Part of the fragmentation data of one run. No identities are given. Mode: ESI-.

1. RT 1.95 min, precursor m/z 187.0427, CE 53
strong (>30%): 109.0309 115.9222 79.8730 99.9266
medium (5-30%): 109.0508 135.8829

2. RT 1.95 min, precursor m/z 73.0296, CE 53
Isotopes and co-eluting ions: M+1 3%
strong (>30%): 73.0297
medium (5-30%): 55.0188

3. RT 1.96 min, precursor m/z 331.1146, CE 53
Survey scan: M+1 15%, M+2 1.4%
strong (>30%): 89.0250 91.9737
medium (5-30%): 206.4793 277.2069 83.4993 87.6141 67.4163 64.4501

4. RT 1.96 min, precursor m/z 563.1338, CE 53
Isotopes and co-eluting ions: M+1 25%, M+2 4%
strong (>30%): 121.0309 119.0517 321.0438 79.9578 93.0354 241.0862 91.0561
medium (5-30%): 226.1031 91.9748 227.9530

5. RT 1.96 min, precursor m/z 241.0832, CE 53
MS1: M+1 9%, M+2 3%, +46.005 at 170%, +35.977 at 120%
strong (>30%): 241.0829 161.0233 119.0516
medium (5-30%): 93.0354 121.0305

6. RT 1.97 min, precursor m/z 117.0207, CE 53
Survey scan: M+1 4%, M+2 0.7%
strong (>30%): 74.0331 73.0297
medium (5-30%): 91.9735 56.0221 110.8796 86.0242

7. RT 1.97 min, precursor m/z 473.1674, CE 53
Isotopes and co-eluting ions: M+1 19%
strong (>30%): 74.0250 91.9741
medium (5-30%): 71.6198 160.3721 404.3504 238.4197 91.6306 84.6897

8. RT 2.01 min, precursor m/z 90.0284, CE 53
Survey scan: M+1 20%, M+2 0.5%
strong (>30%): 90.0285
weak (<5%): 72.0175 88.0126 82.4225 64.2607

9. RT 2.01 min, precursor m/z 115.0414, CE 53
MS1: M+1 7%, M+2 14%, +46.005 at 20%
strong (>30%): 91.9726 115.0412 74.8558 65.8482 50.7234 69.5619

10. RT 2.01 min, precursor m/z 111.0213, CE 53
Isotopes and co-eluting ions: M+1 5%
strong (>30%): 111.0215
medium (5-30%): 79.9578
weak (<5%): 68.1556

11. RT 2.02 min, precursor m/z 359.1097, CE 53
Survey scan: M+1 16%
strong (>30%): 73.0298 91.9751 334.8668
medium (5-30%): 125.9001 90.0270 125.1108

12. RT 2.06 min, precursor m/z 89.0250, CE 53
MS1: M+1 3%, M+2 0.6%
strong (>30%): 89.0251
weak (<5%): 71.0139 87.0094

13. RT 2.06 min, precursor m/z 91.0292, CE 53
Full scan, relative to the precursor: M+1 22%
strong (>30%): 91.0291
medium (5-30%): 65.9651 85.0924 53.0545

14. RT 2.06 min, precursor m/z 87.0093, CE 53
strong (>30%): 87.0094
medium (5-30%): 77.1897 61.1429 79.3891

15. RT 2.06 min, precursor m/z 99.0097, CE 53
strong (>30%): 99.0098 55.0187
medium (5-30%): 86.7751 88.7289 77.8249 80.6230 59.8516 53.2758 63.2540

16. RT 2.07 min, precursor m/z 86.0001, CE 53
strong (>30%): 86.0000
medium (5-30%): 72.7776 56.6728 55.2709

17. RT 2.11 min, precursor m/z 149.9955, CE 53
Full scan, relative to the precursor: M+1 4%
strong (>30%): 89.9882 54.0490 65.9862 66.0171

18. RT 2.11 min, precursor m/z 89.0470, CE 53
strong (>30%): 71.0140 87.0092
medium (5-30%): 72.9931

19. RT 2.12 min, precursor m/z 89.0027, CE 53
strong (>30%): 71.0139 87.0094

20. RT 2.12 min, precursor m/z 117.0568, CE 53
strong (>30%): 73.0296
medium (5-30%): 55.0187

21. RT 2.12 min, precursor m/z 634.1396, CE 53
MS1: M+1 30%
strong (>30%): 73.0297 393.6682 408.1840 304.8994 117.0209 52.9354 233.1629 55.9545
medium (5-30%): 56.0273

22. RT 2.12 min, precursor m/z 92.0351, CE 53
strong (>30%): 92.0354 79.4797 57.8021

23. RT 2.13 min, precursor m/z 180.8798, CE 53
strong (>30%): 57.9755
medium (5-30%): 180.8798 59.9714 116.9359 116.9132 52.8946

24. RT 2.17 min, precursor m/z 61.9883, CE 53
strong (>30%): 61.9883

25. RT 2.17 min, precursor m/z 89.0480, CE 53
strong (>30%): 71.0140 87.0094

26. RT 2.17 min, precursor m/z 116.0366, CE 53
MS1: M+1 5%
strong (>30%): 74.0250
medium (5-30%): 72.0455 116.0367
weak (<5%): 73.0293

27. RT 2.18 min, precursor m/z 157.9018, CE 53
strong (>30%): 99.9268 57.9756 157.9018
medium (5-30%): 131.9231 91.9765
weak (<5%): 99.9887

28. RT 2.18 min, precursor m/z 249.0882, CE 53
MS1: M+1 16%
strong (>30%): 249.0876 120.0470 187.0885
medium (5-30%): 59.8899

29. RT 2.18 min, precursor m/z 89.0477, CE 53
strong (>30%): 71.0139 87.0094

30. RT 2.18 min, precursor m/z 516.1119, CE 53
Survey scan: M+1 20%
strong (>30%): 161.0228 256.0030 361.2059 470.4326 117.0274 368.7263 121.0107 71.9086 59.0138 58.0417

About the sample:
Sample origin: Rattus norvegicus
MS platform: Thermo Q Exactive Orbitrap
Study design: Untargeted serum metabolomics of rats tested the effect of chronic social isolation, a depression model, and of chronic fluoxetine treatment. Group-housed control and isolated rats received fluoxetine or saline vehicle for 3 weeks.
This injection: treatment: fluoxetine; dose: 15 mg/kg/day; time: 3 weeks treatment; health: chronic social isolation (depression model); material: serum
Title: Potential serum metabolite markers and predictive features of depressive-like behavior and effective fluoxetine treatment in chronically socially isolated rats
